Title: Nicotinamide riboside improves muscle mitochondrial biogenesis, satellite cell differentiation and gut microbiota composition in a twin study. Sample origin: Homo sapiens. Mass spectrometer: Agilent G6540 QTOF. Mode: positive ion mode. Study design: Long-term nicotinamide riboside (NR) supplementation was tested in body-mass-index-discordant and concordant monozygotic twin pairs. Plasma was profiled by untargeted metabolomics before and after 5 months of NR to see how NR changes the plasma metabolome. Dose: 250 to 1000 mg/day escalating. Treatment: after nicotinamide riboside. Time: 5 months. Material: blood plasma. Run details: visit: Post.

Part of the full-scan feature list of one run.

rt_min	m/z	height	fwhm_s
0.71	239.149	2.4e3	5
0.71	272.259	1.4e3	4
0.71	256.176	1.3e3	6
0.71	145.985	1.3e3	30
0.72	195.123	1.5e5	2
0.72	316.212	1.1e5	3
0.72	212.149	2.6e4	2
0.72	432.280	2.1e3	4
0.72	388.253	2.1e3	3
0.73	476.306	2.1e3	2
0.73	89.060	1.8e3	3
0.73	282.277	8.3e2	12
0.74	151.096	1.9e4	2
0.74	168.123	9.2e3	2
0.74	520.332	1.7e3	3
0.74	564.358	1.5e3	2
0.74	322.285	1.3e3	9
0.74	702.539	1.1e3	6
0.74	213.148	9.8e2	6
0.74	137.071	9.5e2	5
0.74	283.174	8.9e2	8
0.75	272.186	1.1e4	2
0.75	300.200	8.2e3	3
0.75	608.384	1.2e3	2
0.75	199.130	1.1e3	14
0.75	206.138	1.0e3	3
0.75	157.170	7.9e2	3
0.76	599.391	1.3e4	4
0.76	174.149	4.4e3	3
0.77	184.171	7.8e3	2
0.77	139.051	3.4e3	2
0.77	172.134	1.6e3	3
0.77	175.096	8.1e2	13
0.80	555.363	1.2e3	5
0.80	201.103	9.3e2	6
0.80	882.569	8.4e2	5
0.81	441.789	3.1e3	4
0.81	114.055	1.3e3	42
0.81	230.176	1.2e3	4
0.81	137.116	8.7e2	8
0.85	140.144	1.4e4	2
0.85	284.172	5.9e3	3
0.85	267.145	3.4e3	2
0.86	174.150	4.3e4	2
0.86	172.134	2.2e3	3
0.88	190.144	4.1e3	2
0.88	266.223	1.2e3	16
0.88	202.180	1.0e3	4
0.88	316.322	8.1e2	16
0.88	237.233	7.9e2	6
0.89	143.118	1.3e3	9
0.90	184.170	2.8e4	3
0.92	346.223	6.9e3	2
0.92	629.398	1.1e3	2
0.93	156.138	2.5e3	2
0.93	203.065	1.1e3	15
0.95	141.112	1.3e3	31
0.96	190.144	3.5e3	2
0.97	172.134	2.2e3	3
0.98	391.285	9.9e2	4
0.99	199.976	1.7e3	2
1.01	242.222	8.0e2	12
1.01	213.144	7.8e2	24
1.02	144.139	1.1e3	2
1.03	343.296	1.2e3	4
1.08	195.149	9.7e2	12
1.09	226.178	1.1e3	7
1.10	337.143	1.0e3	5
1.11	229.198	8.2e2	25
1.12	565.566	9.4e2	19
1.13	142.121	1.0e3	4
1.14	139.051	2.3e3	4
1.15	142.124	1.1e3	8
1.16	395.358	1.5e3	6
1.18	192.159	5.6e3	2
1.18	585.375	8.3e2	3
1.19	239.150	9.6e2	13
1.21	316.320	8.5e2	10
1.25	59.060	9.4e2	3
1.26	227.173	1.5e3	35
1.28	118.122	1.3e3	3
1.30	226.179	8.9e2	14
1.32	282.279	9.1e2	9
1.35	322.286	8.3e2	5
1.36	251.184	8.1e2	6
1.38	158.154	6.3e3	3
1.38	302.196	3.1e3	3
1.38	246.207	1.7e3	2
1.39	333.300	8.6e2	9
1.41	526.363	1.7e3	4
1.41	351.245	1.1e3	4
1.48	129.102	1.3e3	9
1.50	384.773	6.6e3	3
1.50	336.316	1.2e3	38
1.51	202.181	4.2e4	3
1.52	226.182	9.3e2	4
1.55	223.218	8.0e2	7
1.56	322.284	9.6e2	7
1.58	226.179	8.4e2	5
1.62	227.174	1.5e3	26
